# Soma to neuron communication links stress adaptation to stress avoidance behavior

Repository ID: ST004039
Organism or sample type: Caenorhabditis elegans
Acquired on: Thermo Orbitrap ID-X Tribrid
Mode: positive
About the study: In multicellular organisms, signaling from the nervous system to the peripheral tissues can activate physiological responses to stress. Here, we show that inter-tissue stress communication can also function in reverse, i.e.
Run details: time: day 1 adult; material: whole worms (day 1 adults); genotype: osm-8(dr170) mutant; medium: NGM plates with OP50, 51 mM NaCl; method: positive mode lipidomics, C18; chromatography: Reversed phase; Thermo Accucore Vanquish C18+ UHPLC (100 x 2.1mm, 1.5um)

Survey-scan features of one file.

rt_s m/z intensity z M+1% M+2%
1284 956.8635 8.4e6 1 65 -
1284 1014.9417 6.7e6 1 73 28
1284 492.4046 3.0e6 - - -
1284 971.8784 1.9e6 - - -
1284 848.8062 1.2e6 1 63 -
1284 977.9268 1.2e6 - - -
1284 867.8164 1.1e6 1 23 -
1287 918.8474 2.9e7 1 65 23
1287 369.3514 2.7e7 1 28 -
1287 1333.3211 1.3e7 1 95 46
1287 675.6774 6.0e6 1 50 -
1287 1002.9381 3.7e6 1 74 29
1287 1332.3151 1.6e6 - - -
1287 990.9352 1.5e6 - - -
1290 944.8636 1.8e7 1 68 -
1290 874.8217 5.8e6 1 66 -
1290 888.8374 5.1e6 1 63 -
1290 970.8793 1.8e6 - - -
1290 1028.9571 1.3e6 1 72 -
1290 850.8216 1.3e6 1 56 18
1290 914.8527 1.1e6 1 65 -
1290 900.8375 1.1e6 1 53 -
1291 906.8478 1.2e7 1 63 21
1291 862.8219 2.7e6 1 66 -
1293 902.8530 3.9e6 1 69 -
1293 986.9111 1.4e6 1 77 -
1294 876.8373 1.1e7 1 62 21
1294 933.8667 1.0e7 - - -
1294 921.8666 2.7e6 - - -
1294 904.8669 2.6e6 1 64 -
1294 946.9151 1.1e6 1 67 22
1296 946.8791 1.2e7 1 67 26
1296 890.8530 6.1e6 1 66 22
1296 391.2842 5.8e6 1 27 4
1296 478.3889 5.1e6 1 32 5
1296 918.8825 1.7e6 1 63 20
1297 864.8374 2.1e6 1 62 19
1299 960.8945 5.1e6 1 70 -
1299 916.8686 2.6e6 1 65 -
1300 934.8750 4.8e6 1 68 23
1300 988.9268 1.3e6 1 69 -
1304 904.8686 4.8e6 1 69 22
1304 932.8994 1.2e6 1 68 21
1307 974.9111 3.6e6 1 68 -
1533 436.3419 1.9e6 - - -
1561 413.2660 1.5e6 1 26 -
1582 268.9984 8.4e6 1 7 -
1582 433.0044 1.7e6 1 13 -
1582 351.0014 1.2e6 - - -
1582 515.0075 1.1e6 - - -
